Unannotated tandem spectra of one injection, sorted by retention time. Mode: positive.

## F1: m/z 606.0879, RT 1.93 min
strong (>30%): 299.9928 378.0245
medium (5-30%): 251.9712 275.9927 281.9819 318.0035 330.0032 348.0139
weak (<5%): 168.9583 216.9791

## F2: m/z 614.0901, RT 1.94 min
strong (>30%): 217.9636 339.0137
medium (5-30%): 177.9685 235.9739 289.9847 307.9949 338.0055
weak (<5%): 222.9662 261.9897 278.9940

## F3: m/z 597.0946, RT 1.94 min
strong (>30%): 321.0091 369.0296
medium (5-30%): 266.9978 273.0342 290.9983 293.0133 309.0073 321.0558 339.0202 351.0211

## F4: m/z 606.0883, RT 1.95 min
strong (>30%): 299.9928 378.0246
medium (5-30%): 216.9799 251.9712 275.9933 281.9823 330.0054 334.9306 334.9699 348.0146

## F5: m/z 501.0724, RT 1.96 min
strong (>30%): 242.9970 266.9977 278.9985 309.0077 321.0085 351.0183 369.0300
medium (5-30%): 285.0094 327.0192 339.0187

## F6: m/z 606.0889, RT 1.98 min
strong (>30%): 299.9927 378.0241
medium (5-30%): 251.9725 275.9931 281.9825 318.0031 330.0042 334.9146 334.9539 348.0158

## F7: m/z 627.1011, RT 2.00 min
strong (>30%): 315.0387 333.0495 351.0158
medium (5-30%): 369.0269 375.0600
weak (<5%): 219.0162 237.0275 285.0303 333.0154 608.9315

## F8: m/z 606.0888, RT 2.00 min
strong (>30%): 299.9926 378.0243
medium (5-30%): 251.9710 275.9920 281.9832 318.0043 330.0035 334.9377 334.9776 348.0125

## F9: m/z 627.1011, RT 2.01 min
strong (>30%): 315.0390 333.0494
medium (5-30%): 351.0153 369.0239 375.0598
weak (<5%): 285.0278 333.0098 334.9285 334.9647 423.3243

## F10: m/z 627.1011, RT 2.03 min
strong (>30%): 315.0387 333.0497 351.0157
medium (5-30%): 334.9653 369.0255 375.0608
weak (<5%): 82.9181 303.0420 334.9260 423.2987

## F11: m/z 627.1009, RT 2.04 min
strong (>30%): 315.0385 333.0492 351.0161
medium (5-30%): 303.0397 334.9325 334.9726 351.0566 369.0274 375.0594
weak (<5%): 314.9830

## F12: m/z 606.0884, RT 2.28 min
strong (>30%): 299.9927 378.0245
medium (5-30%): 251.9711 275.9928 281.9817 318.0034 330.0029 348.0134
weak (<5%): 216.9789 234.9902

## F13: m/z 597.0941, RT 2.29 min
strong (>30%): 321.0085 369.0296
medium (5-30%): 242.9975 266.9978 290.9974 293.0136 309.0080 321.0551 339.0192 351.0190

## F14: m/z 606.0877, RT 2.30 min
strong (>30%): 299.9925 378.0244
medium (5-30%): 216.9803 275.9930 281.9831 318.0017 330.0047 334.9160 334.9508 348.0143

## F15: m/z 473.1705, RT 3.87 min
strong (>30%): 307.1218 427.1642
medium (5-30%): 249.0796 283.1218 325.1322 334.9553 445.1752 473.1693
weak (<5%): 267.0899 334.9142

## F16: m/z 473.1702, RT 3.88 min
strong (>30%): 249.0799 307.1218 427.1642
medium (5-30%): 95.0496 267.0902 283.1216 325.1326 445.1777 473.1692
weak (<5%): 158.9967

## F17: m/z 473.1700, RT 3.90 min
strong (>30%): 249.0798 307.1217 427.1641
medium (5-30%): 95.0497 158.9959 267.0900 283.1216 325.1322 445.1748 473.1686

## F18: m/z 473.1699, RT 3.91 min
strong (>30%): 249.0798 307.1218 427.1643
medium (5-30%): 95.0497 158.9965 267.0910 283.1223 325.1328 445.1753 473.1685

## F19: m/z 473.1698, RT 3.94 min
strong (>30%): 427.1642
medium (5-30%): 95.0498 283.1218 307.1215 325.1344 445.1749 473.1706
weak (<5%): 265.1109 301.1311 409.1519

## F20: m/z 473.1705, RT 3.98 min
strong (>30%): 427.1645
medium (5-30%): 95.0497 99.0444 177.0074 307.1216 325.1321 334.8949 367.1434 445.1757 473.1683

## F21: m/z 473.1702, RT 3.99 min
strong (>30%): 427.1645
medium (5-30%): 95.0496 153.0909 249.0793 289.1123 307.1222 325.1324 334.9101 445.1756 473.1684

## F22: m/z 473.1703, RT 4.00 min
strong (>30%): 249.0799 307.1212 427.1644
medium (5-30%): 95.0497 153.0908 267.0903 283.1227 325.1316 445.1738 473.1704

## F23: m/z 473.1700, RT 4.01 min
strong (>30%): 249.0800 307.1214 427.1641 473.1685
medium (5-30%): 95.0496 158.9966 267.0909 289.1121 325.1324 445.1753

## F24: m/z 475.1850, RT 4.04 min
strong (>30%): 429.1797 475.1849
medium (5-30%): 219.0177 237.0279 285.1374 309.1376 393.1591 411.1690 447.1902
weak (<5%): 267.1268

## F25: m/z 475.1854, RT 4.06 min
strong (>30%): 429.1799 475.1849
medium (5-30%): 219.0179 237.0286 285.1377 309.1372 393.1572 411.1694 447.1899
weak (<5%): 327.1475

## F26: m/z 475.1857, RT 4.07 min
strong (>30%): 429.1797 447.1905 475.1859
medium (5-30%): 219.0175 237.0282 267.1271 285.1376 309.1373 393.1587 411.1688

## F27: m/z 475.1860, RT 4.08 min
strong (>30%): 429.1796 475.1870
medium (5-30%): 163.0389 219.0170 237.0269 267.1272 285.1375 309.1386 411.1677 447.1892

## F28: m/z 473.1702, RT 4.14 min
strong (>30%): 307.1210 427.1640 473.1718
medium (5-30%): 283.1196 325.1319 334.8660 334.9044 334.9635 409.1527 445.1734

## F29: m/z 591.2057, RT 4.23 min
strong (>30%): 591.2020
medium (5-30%): 161.0595 215.0680 334.8983 394.1238 411.1396 413.1572
weak (<5%): 193.0860 219.0623 334.8600

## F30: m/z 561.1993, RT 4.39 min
strong (>30%): 267.1042 285.1143 307.0108 429.1567 561.1971
medium (5-30%): 121.1013 177.1635 246.9903 265.0873 283.0994

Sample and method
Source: Anemone tomentosa
MS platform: Orbitrap Fusion
Study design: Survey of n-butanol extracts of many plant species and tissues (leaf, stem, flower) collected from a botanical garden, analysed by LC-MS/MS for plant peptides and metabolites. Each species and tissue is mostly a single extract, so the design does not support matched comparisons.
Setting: botanical garden, adult live plants
Material: leaf
Dataset: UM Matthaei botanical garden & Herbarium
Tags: Plant peptides
